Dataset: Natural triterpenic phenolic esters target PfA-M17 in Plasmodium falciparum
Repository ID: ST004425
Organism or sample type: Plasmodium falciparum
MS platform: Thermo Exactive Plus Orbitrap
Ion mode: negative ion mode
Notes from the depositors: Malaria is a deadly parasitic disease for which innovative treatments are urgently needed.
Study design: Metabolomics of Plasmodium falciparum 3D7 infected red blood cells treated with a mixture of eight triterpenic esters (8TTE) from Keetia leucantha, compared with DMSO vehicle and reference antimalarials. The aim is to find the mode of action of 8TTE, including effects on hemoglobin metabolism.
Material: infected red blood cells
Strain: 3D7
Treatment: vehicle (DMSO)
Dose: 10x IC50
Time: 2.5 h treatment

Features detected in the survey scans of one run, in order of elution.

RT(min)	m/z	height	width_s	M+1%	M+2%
1.00	223.015	5.8e5	4	-	-
1.01	169.048	1.0e6	7	-	-
1.04	143.021	2.0e6	5	-	-
1.09	201.025	2.3e6	13	7	-
1.10	119.035	1.1e6	7	-	-
1.10	463.009	6.3e5	21	25	-
1.11	381.005	5.8e5	21	16	25
1.13	322.000	1.7e6	11	-	-
1.13	119.035	1.2e6	3	-	-
1.13	141.005	6.9e5	5	-	-
1.14	157.994	1.5e6	2	-	-
1.14	141.029	7.3e5	3	-	-
1.14	223.015	6.4e5	6	-	-
1.14	141.033	5.6e5	2	-	-
1.14	141.000	5.2e5	6	-	-
1.14	239.997	9.5e5	10	-	-
1.15	797.041	5.8e5	22	-	-
1.16	140.779	5.6e5	5	-	-
1.17	145.098	1.6e6	14	8	-
1.17	154.062	1.3e6	7	-	-
1.18	158.989	3.5e6	9	-	-
1.18	157.994	2.1e6	3	-	-
1.19	141.005	1.7e6	2	5	-
1.19	141.030	1.1e6	2	-	-
1.19	223.026	8.9e5	18	-	-
1.19	569.003	5.9e5	13	-	-
1.19	305.032	5.8e5	17	-	-
1.20	715.039	2.0e6	15	21	-
1.20	145.098	1.6e6	6	-	-
1.20	227.101	1.4e6	8	-	-
1.20	141.029	1.1e6	5	-	-
1.20	141.009	5.4e5	5	-	-
1.21	633.035	4.0e6	13	19	5
1.21	169.048	1.7e6	2	7	-
1.22	173.104	9.5e5	5	-	-
1.22	127.001	7.2e5	5	-	-
1.23	731.013	3.2e6	12	20	7
1.23	746.987	2.1e6	10	20	14
1.23	680.957	9.4e5	7	20	22
1.23	762.960	7.8e5	9	25	23
1.24	500.977	4.8e6	9	13	14
1.24	582.980	4.7e6	9	15	13
1.24	664.984	3.4e6	9	18	15
1.24	254.968	1.2e6	9	-	-
1.24	516.951	8.0e5	7	12	24
1.25	598.954	1.1e6	8	16	20
1.25	434.948	6.4e5	7	-	-
1.25	223.024	6.2e5	9	-	-
1.26	446.042	5.5e5	2	-	-
1.26	512.071	5.1e5	2	-	-
1.27	173.104	3.6e6	3	8	-
1.27	145.062	3.5e6	2	-	-
1.27	266.062	2.4e6	3	9	-
1.27	348.065	1.8e6	3	12	-
1.27	318.068	1.6e6	3	11	-
1.27	255.107	1.5e6	3	-	-
1.27	430.068	8.4e5	3	19	-
1.27	200.033	7.1e5	3	-	-
1.27	364.039	6.9e5	3	-	-
1.27	400.071	6.3e5	3	-	-
1.27	252.039	5.9e5	3	-	-
1.28	156.028	4.5e6	2	-	-
1.28	104.035	4.3e6	2	7	-
1.28	213.049	3.9e6	2	-	-
1.28	263.097	2.8e6	2	-	-
1.28	165.078	1.9e6	3	-	-
1.28	268.041	1.3e6	2	-	-
1.28	483.101	1.3e6	2	-	-
1.28	119.035	1.3e6	3	-	-
1.28	238.031	1.2e6	2	-	-
1.28	252.046	1.2e6	2	-	-
1.28	201.026	1.1e6	2	-	-
1.28	295.052	1.1e6	2	-	-
1.28	309.068	1.0e6	2	-	-
1.28	320.034	9.5e5	2	-	-
1.28	334.050	8.9e5	2	-	-
1.28	350.045	8.1e5	2	-	-
1.28	217.003	6.3e5	2	-	-
1.28	377.056	5.2e5	3	-	-
1.29	401.098	3.0e6	2	-	-
1.29	200.054	2.2e6	2	-	-
1.29	335.069	2.1e6	2	-	-
1.29	113.036	1.7e6	2	-	-
1.29	155.002	1.4e6	2	-	-
1.29	334.106	1.2e6	2	-	-
1.29	321.080	1.1e6	3	-	-
1.29	140.012	1.0e6	4	-	-
1.29	281.087	6.4e5	2	-	-
1.29	201.049	5.5e5	2	-	-
1.30	392.161	4.3e6	2	14	-
1.30	298.114	4.0e6	2	11	-
1.30	268.104	3.5e6	2	9	-
1.30	325.125	3.0e6	11	10	-
1.30	364.116	1.9e6	2	-	-
1.30	311.110	1.6e6	2	-	-
1.30	405.143	1.6e6	2	-	-
1.30	348.121	1.5e6	2	-	-
1.30	175.072	1.4e6	2	5	-
1.30	334.126	1.3e6	2	-	-
1.30	254.088	1.2e6	2	-	-
1.30	391.127	1.0e6	2	-	-
1.30	378.132	9.3e5	2	-	-
1.30	214.049	8.5e5	4	-	-
1.30	513.146	7.2e5	2	-	-
1.30	205.083	5.4e5	2	-	-
1.31	333.079	2.4e6	3	4	8
1.31	127.051	1.2e6	6	-	-
1.31	89.024	1.2e6	3	-	-
1.31	141.092	1.0e6	5	-	-
1.31	342.134	7.5e5	4	-	-
1.31	735.271	5.8e5	4	35	-
1.31	128.035	4.9e5	9	-	-
1.32	185.093	7.4e5	4	15	-
1.32	101.024	5.9e5	3	-	-
1.33	130.051	4.7e6	9	5	1
1.33	238.089	2.5e6	8	-	-
1.33	713.289	1.4e6	5	31	11
1.33	236.573	5.6e5	8	-	-
1.33	368.150	5.2e5	6	-	-
1.34	237.086	3.6e6	8	-	-
1.34	237.098	3.1e6	8	-	-
1.34	146.065	1.5e6	6	-	-
1.34	236.990	9.6e5	2	10	-
1.34	237.052	5.4e5	6	-	-
1.34	237.083	1.4e6	6	-	-
1.34	215.104	9.1e5	7	-	-
1.34	237.190	8.0e5	6	-	-
1.34	419.170	6.4e5	10	26	-
1.34	237.071	5.0e5	8	-	-
1.35	113.024	1.3e6	10	6	-
1.35	616.209	8.0e5	8	21	9
1.35	237.119	5.1e5	3	13	-
1.36	161.045	2.0e6	6	-	-
1.36	298.114	1.6e6	14	-	-
1.36	658.256	1.5e6	7	24	7
1.36	101.024	9.2e5	9	-	-
1.36	237.054	6.0e5	6	-	-
1.36	271.106	5.4e5	11	-	-
1.37	89.024	2.2e6	9	4	-
1.37	143.035	1.3e6	10	9	-
1.37	477.176	8.6e5	8	18	-
1.37	600.221	5.4e5	8	24	-
1.38	119.035	2.6e6	12	-	-
1.38	161.045	2.1e6	8	7	-
1.39	286.081	5.6e5	13	-	-
1.40	320.075	3.0e6	12	-	-
1.40	422.143	1.3e6	10	15	-
1.40	328.128	6.7e5	11	-	-
1.41	114.056	4.2e6	2	-	-
1.41	561.177	6.9e5	9	19	-
1.41	131.035	5.1e5	11	-	-
1.41	149.045	4.8e5	10	-	-
1.42	323.078	2.1e6	13	-	-
1.42	130.062	9.7e5	7	4	-
1.42	237.117	6.0e5	3	-	-
1.42	425.146	5.6e5	14	-	-
1.43	281.031	9.4e5	13	-	-
1.43	116.929	7.5e5	6	-	-
1.43	272.090	6.1e5	16	12	-
1.45	294.120	1.3e6	10	14	-
1.46	215.033	5.4e5	9	8	-
1.47	237.087	1.4e6	6	-	-
1.47	297.122	9.5e5	8	12	-
1.48	653.283	9.9e5	6	25	-
1.48	387.145	6.2e5	7	14	5
1.50	415.184	3.2e6	7	17	2
1.50	217.119	7.2e5	7	10	-
1.53	119.035	1.3e6	13	-	-
1.53	116.929	1.3e6	5	-	-
1.54	187.109	6.6e5	7	10	-
1.56	154.062	9.9e5	22	7	-
1.58	196.059	6.1e5	11	8	-
1.59	116.929	1.6e6	4	-	-
1.59	321.080	4.9e5	8	10	-
1.60	222.015	1.5e6	8	-	-
1.60	324.083	9.4e5	9	9	-
1.61	140.012	4.0e6	6	3	-
1.65	296.135	2.7e6	6	11	1
1.65	299.138	1.7e6	6	11	-
1.65	279.073	5.4e5	6	-	-
1.66	117.075	2.1e6	2	8	-
1.66	116.929	1.8e6	5	-	-
1.66	211.001	1.4e6	9	6	-
1.66	376.153	9.3e5	7	13	5
1.67	255.133	4.9e6	5	11	-
1.67	271.023	9.1e5	9	8	-
1.68	280.078	1.8e6	8	10	-
1.68	214.049	1.0e6	8	8	6
1.68	337.136	6.2e5	5	14	-
1.70	362.081	5.6e5	8	13	-
1.71	128.072	4.5e6	2	-	-
1.72	156.991	3.7e6	14	5	-
1.72	305.023	1.7e6	18	9	-
1.72	238.994	6.5e5	26	7	9
1.73	320.997	5.3e5	23	9	8
1.76	116.929	1.9e6	6	-	-
1.76	267.133	7.6e5	6	13	-
1.77	129.075	1.9e6	7	3	-
1.77	292.078	1.1e6	8	10	-
1.77	226.049	5.5e5	7	10	9
